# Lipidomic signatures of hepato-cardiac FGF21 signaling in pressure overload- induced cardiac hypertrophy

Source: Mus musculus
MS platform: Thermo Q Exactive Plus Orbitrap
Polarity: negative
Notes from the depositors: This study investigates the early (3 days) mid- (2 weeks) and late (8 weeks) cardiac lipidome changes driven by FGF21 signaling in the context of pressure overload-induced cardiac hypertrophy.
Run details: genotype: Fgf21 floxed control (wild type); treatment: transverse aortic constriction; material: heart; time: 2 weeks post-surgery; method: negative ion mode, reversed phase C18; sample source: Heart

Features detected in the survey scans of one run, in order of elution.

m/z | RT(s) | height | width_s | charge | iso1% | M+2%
159.9774 | 581 | 1.2e5 | 9 | - | - | -
746.7136 | 581 | 1.0e5 | 6 | - | - | -
747.7187 | 581 | 9.3e4 | 4 | - | - | -
431.0161 | 581 | 8.7e4 | 12 | - | - | -
315.0079 | 581 | 8.6e4 | 32 | - | - | -
539.0351 | 581 | 6.9e4 | 63 | - | - | -
152.9954 | 582 | 8.5e4 | 7 | - | - | -
399.0104 | 582 | 8.3e4 | 8 | - | - | -
745.7074 | 582 | 7.4e4 | 5 | - | - | -
547.0217 | 582 | 7.2e4 | 7 | - | - | -
363.0296 | 582 | 6.9e4 | 7 | - | - | -
245.0039 | 582 | 6.5e4 | 12 | - | - | -
381.0199 | 582 | 1.0e5 | 6 | - | - | -
583.0401 | 582 | 8.7e4 | 59 | - | - | -
240.9905 | 582 | 7.0e4 | 15 | - | - | -
587.0530 | 583 | 6.6e4 | 9 | - | - | -
848.4551 | 584 | 3.0e5 | 7 | 1 | 62 | -
819.5769 | 584 | 8.5e4 | 6 | - | - | -
403.0219 | 584 | 7.7e4 | 31 | - | - | -
287.0130 | 584 | 7.1e4 | 5 | - | - | -
591.0478 | 584 | 6.8e4 | 8 | - | - | -
567.0284 | 584 | 6.6e4 | 32 | - | - | -
772.5960 | 585 | 1.1e5 | 7 | - | - | -
543.0466 | 585 | 9.2e4 | 31 | - | - | -
601.0312 | 585 | 8.6e4 | 37 | - | - | -
230.9881 | 585 | 6.8e4 | 6 | - | - | -
607.0227 | 585 | 6.8e4 | 15 | - | - | -
685.0512 | 585 | 6.7e4 | 4 | - | - | -
605.0433 | 585 | 6.5e4 | 4 | - | - | -
838.5967 | 585 | 2.3e5 | 10 | 1 | 54 | -
159.9774 | 585 | 1.3e5 | 5 | - | - | -
897.4597 | 585 | 1.0e5 | 9 | - | - | -
579.0282 | 585 | 9.7e4 | 30 | - | - | -
463.0224 | 585 | 8.9e4 | 13 | - | - | -
395.0155 | 585 | 7.8e4 | 31 | - | - | -
289.0119 | 585 | 7.6e4 | 31 | - | - | -
399.0269 | 585 | 7.3e4 | 28 | - | - | -
547.0584 | 585 | 7.0e4 | 30 | - | - | -
521.0449 | 585 | 6.9e4 | 7 | - | - | -
180.9908 | 585 | 6.8e4 | 26 | - | - | -
764.5527 | 585 | 6.7e4 | 7 | 2 | 67 | -
980.5248 | 586 | 2.3e5 | 19 | - | - | -
305.0233 | 586 | 9.5e4 | 11 | - | - | -
368.9999 | 586 | 8.3e4 | 34 | - | - | -
252.9906 | 586 | 7.4e4 | 33 | - | - | -
509.0244 | 586 | 7.2e4 | 31 | - | - | -
726.5468 | 587 | 3.2e5 | 9 | - | - | -
331.0027 | 587 | 9.0e4 | 3 | - | - | -
223.0194 | 587 | 8.0e4 | 25 | - | - | -
463.0030 | 587 | 6.8e4 | 20 | - | - | -
207.0043 | 587 | 6.8e4 | 31 | - | - | -
493.0501 | 587 | 6.7e4 | 21 | - | - | -
657.0390 | 587 | 6.5e4 | 12 | - | - | -
847.5826 | 587 | 1.0e5 | 16 | - | - | -
201.9400 | 587 | 9.1e4 | 26 | - | - | -
884.5444 | 587 | 8.3e4 | 14 | - | - | -
835.6080 | 587 | 8.1e4 | 10 | - | - | -
279.0065 | 587 | 6.8e4 | 32 | - | - | -
535.0222 | 587 | 6.6e4 | 11 | - | - | -
202.9929 | 588 | 9.8e4 | 25 | - | - | -
152.9955 | 588 | 9.1e4 | 6 | - | - | -
212.9972 | 588 | 8.8e4 | 7 | - | - | -
358.9958 | 588 | 7.6e4 | 9 | - | - | -
768.5477 | 589 | 2.3e5 | 9 | - | - | -
763.5493 | 589 | 2.2e5 | 9 | - | - | -
727.5489 | 589 | 1.6e5 | 8 | - | - | -
821.5674 | 589 | 1.0e5 | 11 | 1 | 72 | -
864.6039 | 589 | 2.7e5 | 11 | - | - | -
792.5777 | 589 | 1.7e5 | 14 | 1 | 57 | -
204.9396 | 589 | 1.2e5 | 20 | - | - | -
746.5139 | 589 | 1.2e5 | 18 | - | - | -
186.9978 | 589 | 9.9e4 | 29 | - | - | -
158.8919 | 589 | 8.0e4 | 22 | - | - | -
321.0181 | 589 | 7.8e4 | 37 | - | - | -
230.9881 | 589 | 7.4e4 | 6 | - | - | -
413.0061 | 589 | 7.1e4 | 32 | - | - | -
643.0411 | 590 | 8.3e4 | 64 | - | - | -
183.0064 | 590 | 7.3e4 | 29 | - | - | -
527.0156 | 590 | 7.1e4 | 26 | - | - | -
271.0013 | 590 | 7.0e4 | 17 | - | - | -
245.0037 | 590 | 6.5e4 | 7 | - | - | -
507.0278 | 590 | 6.5e4 | 3 | - | - | -
771.5754 | 590 | 2.7e5 | 13 | 1 | 34 | -
944.5698 | 590 | 2.6e5 | 17 | - | - | -
820.5647 | 590 | 1.8e5 | 15 | - | - | -
363.0096 | 590 | 9.0e4 | 31 | - | - | -
629.0254 | 590 | 7.8e4 | 30 | - | - | -
206.9720 | 590 | 7.6e4 | 21 | - | - | -
391.0024 | 590 | 7.6e4 | 28 | - | - | -
659.0529 | 590 | 7.5e4 | 9 | - | - | -
757.0509 | 590 | 7.0e4 | 4 | - | - | -
563.0336 | 590 | 6.9e4 | 22 | - | - | -
162.8922 | 591 | 1.4e5 | 19 | - | - | -
160.8915 | 591 | 1.0e5 | 16 | - | - | -
164.8943 | 591 | 8.9e4 | 17 | - | - | -
435.0276 | 591 | 7.3e4 | 25 | - | - | -
831.3789 | 591 | 6.6e4 | 7 | - | - | -
605.0437 | 591 | 6.5e4 | 22 | - | - | -
273.0170 | 592 | 1.2e5 | 27 | - | - | -
771.5553 | 592 | 1.2e5 | 2 | - | - | -
469.0297 | 592 | 1.1e5 | 28 | - | - | -
301.0120 | 592 | 8.1e4 | 24 | - | - | -
222.8839 | 592 | 7.9e4 | 20 | - | - | -
154.9913 | 592 | 7.3e4 | 33 | - | - | -
661.0317 | 592 | 6.8e4 | 25 | - | - | -
898.5813 | 592 | 1.9e5 | 16 | 1 | 41 | -
159.8926 | 592 | 1.1e5 | 23 | - | - | -
817.4544 | 592 | 9.4e4 | 20 | - | - | -
161.8928 | 592 | 7.4e4 | 24 | - | - | -
164.9957 | 592 | 7.3e4 | 28 | - | - | -
597.0556 | 592 | 6.6e4 | 23 | - | - | -
499.0409 | 592 | 6.5e4 | 22 | - | - | -
945.5725 | 593 | 1.8e5 | 17 | - | - | -
337.0300 | 593 | 1.1e5 | 25 | - | - | -
209.0036 | 593 | 1.1e5 | 16 | - | - | -
686.5138 | 593 | 1.0e5 | 12 | 1 | 44 | -
981.5257 | 593 | 9.1e4 | 18 | - | - | -
397.0309 | 593 | 9.0e4 | 18 | - | - | -
319.0026 | 593 | 8.9e4 | 30 | - | - | -
353.0248 | 593 | 8.4e4 | 29 | - | - | -
559.0414 | 593 | 8.4e4 | 36 | - | - | -
501.0365 | 593 | 8.3e4 | 28 | - | - | -
198.9409 | 593 | 7.6e4 | 23 | - | - | -
515.0517 | 593 | 7.6e4 | 26 | - | - | -
281.0056 | 593 | 7.5e4 | 46 | - | - | -
569.0245 | 593 | 7.3e4 | 124 | - | - | -
665.0439 | 593 | 7.1e4 | 19 | - | - | -
784.5506 | 593 | 6.6e4 | 16 | - | - | -
320.9984 | 593 | 6.6e4 | 8 | - | - | -
978.5234 | 593 | 2.3e5 | 19 | - | - | -
754.5398 | 593 | 1.4e5 | 10 | - | - | -
204.9886 | 593 | 9.3e4 | 12 | - | - | -
365.0249 | 593 | 8.8e4 | 27 | - | - | -
397.0115 | 593 | 8.2e4 | 15 | - | - | -
284.9971 | 593 | 7.2e4 | 24 | - | - | -
597.0191 | 593 | 7.1e4 | 109 | - | - | -
853.6442 | 594 | 1.4e5 | 12 | 1 | 54 | -
451.0393 | 594 | 1.1e5 | 29 | - | - | -
864.4560 | 594 | 7.9e4 | 13 | - | - | -
297.0170 | 594 | 7.1e4 | 23 | - | - | -
220.9837 | 594 | 7.0e4 | 30 | - | - | -
633.0374 | 594 | 6.6e4 | 30 | - | - | -
291.0075 | 595 | 1.3e5 | 21 | - | - | -
487.0207 | 595 | 1.0e5 | 18 | - | - | -
212.9972 | 595 | 9.0e4 | 4 | - | - | -
248.9991 | 595 | 7.8e4 | 36 | - | - | -
303.0076 | 595 | 7.8e4 | 27 | - | - | -
525.0561 | 595 | 7.8e4 | 31 | - | - | -
417.0174 | 595 | 7.6e4 | 26 | - | - | -
483.0459 | 595 | 7.4e4 | 32 | - | - | -
385.0117 | 595 | 7.2e4 | 39 | - | - | -
276.9918 | 595 | 6.9e4 | 26 | - | - | -
405.0175 | 595 | 1.1e5 | 32 | - | - | -
481.0302 | 595 | 7.3e4 | 21 | - | - | -
541.0312 | 595 | 6.6e4 | 32 | - | - | -
865.4533 | 596 | 2.4e5 | 11 | 1 | 47 | -
794.5721 | 596 | 2.0e5 | 10 | 1 | 52 | -
816.4507 | 596 | 1.7e5 | 22 | - | - | -
173.9251 | 596 | 1.4e5 | 14 | - | - | -
800.5612 | 596 | 1.4e5 | 8 | 1 | 55 | -
187.9772 | 596 | 1.3e5 | 13 | - | - | -
308.9981 | 596 | 1.1e5 | 20 | - | - | -
300.9920 | 596 | 7.5e4 | 30 | - | - | -
162.9977 | 596 | 7.2e4 | 31 | - | - | -
246.9999 | 597 | 1.2e5 | 22 | - | - | -
786.5451 | 597 | 7.8e4 | 9 | - | - | -
257.0052 | 597 | 7.7e4 | 27 | - | - | -
295.0014 | 597 | 7.6e4 | 19 | - | - | -
230.9882 | 597 | 7.5e4 | 6 | - | - | -
332.9986 | 597 | 7.3e4 | 24 | - | - | -
755.5433 | 597 | 7.1e4 | 11 | - | - | -
491.0341 | 597 | 6.8e4 | 25 | - | - | -
249.0156 | 597 | 6.5e4 | 29 | - | - | -
355.0204 | 597 | 1.6e5 | 26 | - | - | -
333.0187 | 597 | 9.8e4 | 27 | - | - | -
176.9970 | 597 | 9.0e4 | 28 | - | - | -
265.0107 | 597 | 8.4e4 | 32 | - | - | -
340.8602 | 597 | 8.3e4 | 9 | - | - | -
240.9907 | 597 | 6.7e4 | 19 | - | - | -
401.0427 | 597 | 6.5e4 | 25 | - | - | -
341.8581 | 598 | 1.1e5 | 9 | - | - | -
423.0083 | 598 | 9.6e4 | 29 | - | - | -
212.9973 | 598 | 8.7e4 | 4 | - | - | -
194.9878 | 598 | 8.6e4 | 17 | - | - | -
377.0248 | 598 | 6.5e4 | 20 | - | - | -
341.0044 | 599 | 1.5e5 | 28 | - | - | -
342.8558 | 599 | 1.2e5 | 11 | - | - | -
369.0363 | 599 | 1.1e5 | 26 | - | - | -
467.0146 | 599 | 7.0e4 | 32 | - | - | -
259.0010 | 600 | 1.4e5 | 32 | - | - | -
205.0086 | 600 | 6.9e4 | 31 | - | - | -
236.9954 | 600 | 6.7e4 | 27 | - | - | -
437.0235 | 600 | 8.9e4 | 29 | - | - | -
818.5724 | 600 | 8.2e4 | 12 | - | - | -
499.0211 | 600 | 6.9e4 | 27 | - | - | -
381.0002 | 600 | 6.6e4 | 15 | - | - | -
226.9944 | 601 | 1.3e5 | 17 | - | - | -
212.9972 | 601 | 8.7e4 | 7 | - | - | -
241.0103 | 602 | 1.3e5 | 25 | - | - | -
608.5269 | 602 | 1.2e5 | 9 | - | - | -
695.5047 | 602 | 7.0e4 | 19 | - | - | -
255.0062 | 602 | 6.7e4 | 16 | - | - | -
238.9946 | 602 | 6.5e4 | 32 | - | - | -
188.9971 | 602 | 1.3e5 | 33 | - | - | -
152.9957 | 602 | 9.4e4 | 7 | - | - | -
868.6084 | 602 | 6.9e4 | 16 | - | - | -
712.5296 | 603 | 8.4e4 | 19 | 1 | 48 | -
453.0186 | 603 | 7.7e4 | 17 | - | - | -
905.4406 | 603 | 7.2e4 | 5 | - | - | -
218.9880 | 604 | 1.3e5 | 33 | - | - | -
563.0164 | 604 | 6.5e4 | 62 | - | - | -
836.4553 | 604 | 1.2e5 | 5 | 1 | 42 | -
451.0029 | 604 | 6.9e4 | 32 | - | - | -
335.0142 | 605 | 7.4e4 | 17 | - | - | -
537.0182 | 605 | 6.9e4 | 31 | - | - | -
317.0071 | 605 | 6.8e4 | 29 | - | - | -
367.0043 | 606 | 8.6e4 | 14 | - | - | -
299.0160 | 606 | 7.7e4 | 22 | - | - | -
649.0327 | 606 | 6.5e4 | 10 | - | - | -
230.9881 | 607 | 8.0e4 | 5 | - | - | -
445.0323 | 607 | 8.0e4 | 12 | - | - | -
201.8581 | 608 | 1.4e5 | 11 | - | - | -
909.4319 | 609 | 9.6e4 | 14 | - | - | -
267.0100 | 609 | 7.6e4 | 22 | - | - | -
675.0475 | 609 | 7.5e4 | 92 | - | - | -
914.4715 | 610 | 3.1e5 | 22 | - | - | -
834.5289 | 610 | 2.5e5 | 23 | - | - | -
212.9972 | 610 | 9.4e4 | 10 | - | - | -
537.0391 | 610 | 6.8e4 | 16 | - | - | -
531.0104 | 610 | 6.5e4 | 16 | - | - | -
331.0227 | 610 | 7.4e4 | 14 | - | - | -
152.9955 | 611 | 7.4e4 | 6 | - | - | -
613.0506 | 611 | 6.7e4 | 11 | - | - | -
698.5044 | 611 | 1.6e5 | 9 | - | - | -
780.5559 | 611 | 9.0e4 | 13 | - | - | -
912.4316 | 612 | 1.9e5 | 13 | 1 | 41 | -
349.0135 | 612 | 1.1e5 | 4 | - | - | -
911.4325 | 612 | 1.1e5 | 12 | - | - | -
224.9977 | 613 | 8.4e4 | 6 | - | - | -
333.0184 | 613 | 8.1e4 | 3 | - | - | -
191.7627 | 613 | 7.2e4 | 9 | - | - | -
591.0478 | 613 | 7.1e4 | 79 | - | - | -
467.0342 | 613 | 7.0e4 | 49 | - | - | -
767.2410 | 613 | 1.4e5 | 11 | 1 | 52 | -
495.0292 | 613 | 8.8e4 | 12 | - | - | -
623.0172 | 613 | 7.1e4 | 10 | - | - | -
910.4316 | 614 | 1.0e5 | 15 | - | - | -
255.0063 | 614 | 7.9e4 | 26 | - | - | -
607.0595 | 614 | 7.3e4 | 12 | - | - | -
297.1534 | 614 | 6.8e4 | 35 | - | - | -
870.4745 | 615 | 8.3e4 | 13 | - | - | -
609.0389 | 615 | 8.2e4 | 25 | - | - | -
395.0154 | 615 | 8.1e4 | 4 | - | - | -
637.0331 | 615 | 6.9e4 | 29 | - | - | -
765.8488 | 615 | 1.3e5 | 9 | - | - | -
835.5314 | 615 | 1.3e5 | 11 | - | - | -
906.4327 | 615 | 9.3e4 | 12 | - | - | -
449.0240 | 615 | 8.2e4 | 59 | - | - | -
507.0286 | 615 | 6.8e4 | 47 | - | - | -
287.0127 | 616 | 7.4e4 | 28 | - | - | -
784.5506 | 617 | 8.9e4 | 9 | - | - | -
259.9010 | 617 | 8.9e4 | 19 | - | - | -
363.0296 | 617 | 7.7e4 | 6 | - | - | -
459.0281 | 617 | 6.6e4 | 7 | - | - | -
673.0515 | 617 | 6.5e4 | 83 | - | - | -
647.0535 | 617 | 6.5e4 | 37 | - | - | -
810.5668 | 617 | 1.9e5 | 10 | 1 | 77 | -
477.0381 | 617 | 7.8e4 | 11 | - | - | -
619.0422 | 617 | 7.6e4 | 14 | - | - | -
613.0509 | 617 | 7.2e4 | 4 | - | - | -
228.9913 | 617 | 6.8e4 | 18 | - | - | -
623.0542 | 617 | 6.5e4 | 6 | - | - | -
842.4653 | 618 | 1.9e5 | 9 | - | - | -
315.0078 | 618 | 9.1e4 | 5 | - | - | -
513.0194 | 618 | 9.0e4 | 30 | - | - | -
358.9958 | 618 | 8.7e4 | 47 | - | - | -
605.0267 | 618 | 8.4e4 | 32 | - | - | -
575.0532 | 618 | 8.2e4 | 44 | - | - | -
555.0294 | 618 | 8.1e4 | 11 | - | - | -
555.0098 | 618 | 7.7e4 | 6 | - | - | -
449.0071 | 618 | 7.7e4 | 57 | - | - | -
258.9009 | 619 | 3.0e5 | 19 | - | - | -
874.4710 | 619 | 1.2e5 | 7 | 1 | 61 | -
621.0385 | 619 | 7.7e4 | 30 | - | - | -
559.0220 | 619 | 7.2e4 | 37 | - | - | -
349.0135 | 620 | 8.3e4 | 9 | - | - | -
940.4880 | 620 | 7.8e4 | 9 | - | - | -
182.9864 | 620 | 7.5e4 | 33 | - | - | -
170.9863 | 620 | 1.6e5 | 30 | - | - | -
157.8997 | 620 | 6.5e4 | 20 | - | - | -
201.8582 | 621 | 2.3e5 | 10 | - | - | -
152.9957 | 621 | 9.4e4 | 9 | - | - | -
860.5437 | 621 | 7.1e4 | 7 | - | - | -
505.0121 | 621 | 7.0e4 | 18 | - | - | -
525.0195 | 621 | 6.6e4 | 44 | - | - | -
198.8636 | 622 | 1.1e5 | 11 | - | - | -
485.0250 | 622 | 6.9e4 | 54 | - | - | -
941.4853 | 623 | 3.9e5 | 8 | 1 | 56 | 21
840.6134 | 623 | 2.7e5 | 13 | - | - | -
397.0122 | 623 | 7.2e4 | 25 | - | - | -
665.0446 | 623 | 6.8e4 | 22 | - | - | -
220.9838 | 623 | 6.6e4 | 28 | - | - | -
820.5851 | 624 | 1.2e5 | 10 | 1 | 65 | -
533.0426 | 624 | 8.7e4 | 27 | - | - | -
905.4409 | 624 | 6.7e4 | 8 | - | - | -
212.9102 | 625 | 2.0e5 | 10 | - | - | -
215.8454 | 625 | 9.2e4 | 6 | - | - | -
230.9881 | 625 | 7.8e4 | 7 | - | - | -
483.0455 | 625 | 6.5e4 | 27 | - | - | -
806.5629 | 625 | 2.3e5 | 11 | 1 | 24 | -
841.6174 | 625 | 1.4e5 | 11 | - | - | -
818.5730 | 625 | 1.4e5 | 6 | 1 | 63 | -
770.5724 | 625 | 1.4e5 | 12 | - | - | -
187.9773 | 625 | 1.2e5 | 8 | - | - | -
869.6123 | 626 | 1.2e5 | 12 | - | - | -
152.9958 | 626 | 9.3e4 | 17 | - | - | -
953.4856 | 626 | 8.3e4 | 9 | - | - | -
437.0235 | 626 | 8.3e4 | 23 | - | - | -
267.0065 | 626 | 7.2e4 | 24 | - | - | -
342.8559 | 627 | 2.2e5 | 9 | - | - | -
695.5046 | 627 | 9.5e4 | 14 | 1 | 58 | -
341.8581 | 627 | 1.4e5 | 8 | - | - | -
202.9930 | 627 | 9.8e4 | 22 | - | - | -
276.9917 | 627 | 7.0e4 | 14 | - | - | -
321.0182 | 627 | 6.8e4 | 27 | - | - | -
868.6089 | 628 | 2.4e5 | 12 | - | - | -
187.1060 | 628 | 8.3e4 | 29 | - | - | -
303.0076 | 628 | 6.9e4 | 15 | - | - | -
835.6068 | 628 | 6.8e4 | 9 | - | - | -
220.8869 | 628 | 1.3e5 | 3 | - | - | -
415.0216 | 628 | 1.0e5 | 20 | - | - | -
367.0205 | 628 | 6.6e4 | 88 | - | - | -
226.9944 | 629 | 1.1e5 | 22 | - | - | -
257.0052 | 629 | 7.8e4 | 22 | - | - | -
391.0027 | 629 | 7.3e4 | 27 | - | - | -
834.6037 | 630 | 1.3e5 | 12 | - | - | -
323.0139 | 630 | 1.2e5 | 22 | - | - | -
194.9878 | 630 | 7.5e4 | 17 | - | - | -
164.9957 | 630 | 7.1e4 | 16 | - | - | -
1029.5391 | 630 | 1.1e5 | 12 | 1 | 83 | -
308.9981 | 630 | 8.6e4 | 21 | - | - | -
726.5462 | 630 | 7.4e4 | 8 | - | - | -
180.9907 | 630 | 7.0e4 | 22 | - | - | -
383.0156 | 631 | 1.0e5 | 16 | - | - | -
433.0120 | 631 | 9.4e4 | 25 | - | - | -
1028.5403 | 631 | 7.9e4 | 6 | - | - | -
609.0387 | 631 | 7.4e4 | 90 | - | - | -
301.0120 | 631 | 6.5e4 | 23 | - | - | -
230.9881 | 632 | 7.5e4 | 9 | - | - | -
712.5297 | 633 | 3.9e5 | 11 | 1 | 47 | -
212.9974 | 633 | 9.4e4 | 30 | - | - | -
365.0248 | 633 | 8.2e4 | 25 | - | - | -
245.0043 | 633 | 8.1e4 | 29 | - | - | -
451.0029 | 633 | 7.9e4 | 24 | - | - | -
866.6293 | 633 | 6.5e4 | 12 | 1 | 55 | -
890.4710 | 634 | 2.2e5 | 12 | - | - | -
381.0202 | 634 | 9.0e4 | 62 | - | - | -
284.9971 | 634 | 8.0e4 | 28 | - | - | -
171.0189 | 634 | 7.4e4 | 52 | - | - | -
208.9836 | 634 | 7.2e4 | 22 | - | - | -
481.0301 | 634 | 6.6e4 | 15 | - | - | -
820.6012 | 635 | 2.9e5 | 19 | 1 | 23 | -
766.5884 | 635 | 1.7e5 | 12 | - | - | -
349.0136 | 635 | 1.1e5 | 4 | - | - | -
841.6450 | 635 | 8.7e4 | 11 | - | - | -
317.0067 | 635 | 6.7e4 | 19 | - | - | -
810.5282 | 636 | 1.4e5 | 15 | - | - | -
1489.0945 | 636 | 8.6e4 | 9 | - | - | -
331.0032 | 636 | 7.9e4 | 11 | - | - | -
399.0104 | 636 | 6.5e4 | 15 | - | - | -
395.0153 | 637 | 7.2e4 | 23 | - | - | -
331.0230 | 637 | 6.9e4 | 8 | - | - | -
509.0442 | 637 | 6.8e4 | 27 | - | - | -
886.4313 | 637 | 6.6e4 | 5 | - | - | -
746.5519 | 638 | 2.0e5 | 12 | - | - | -
811.5316 | 638 | 6.8e4 | 12 | - | - | -
481.0132 | 639 | 7.8e4 | 43 | - | - | -
661.0320 | 639 | 6.5e4 | 22 | - | - | -
840.4711 | 639 | 2.2e5 | 12 | - | - | -
267.0099 | 639 | 8.8e4 | 12 | - | - | -
637.0330 | 639 | 6.5e4 | 20 | - | - | -
838.5973 | 640 | 3.1e5 | 13 | 1 | 48 | -
888.4311 | 640 | 9.5e4 | 10 | - | - | -
307.0026 | 640 | 7.4e4 | 29 | - | - | -
475.0221 | 640 | 6.8e4 | 21 | - | - | -
613.5166 | 641 | 1.1e5 | 8 | - | - | -
529.0309 | 641 | 9.3e4 | 67 | - | - | -
545.0258 | 641 | 7.1e4 | 32 | - | - | -
607.0230 | 641 | 6.5e4 | 90 | - | - | -
841.4736 | 642 | 1.2e5 | 9 | - | - | -
561.0195 | 642 | 7.6e4 | 14 | - | - | -
779.5596 | 642 | 8.9e4 | 6 | - | - | -
710.5042 | 643 | 2.8e5 | 10 | 1 | 48 | -
869.4834 | 643 | 8.7e4 | 7 | - | - | -
202.9965 | 643 | 7.2e4 | 15 | - | - | -
1494.0894 | 643 | 6.8e4 | 6 | - | - | -
1326.0717 | 643 | 6.5e4 | 5 | - | - | -
918.4363 | 644 | 1.0e5 | 13 | - | - | -
919.4388 | 644 | 9.4e4 | 10 | - | - | -
773.8369 | 644 | 9.2e4 | 9 | - | - | -
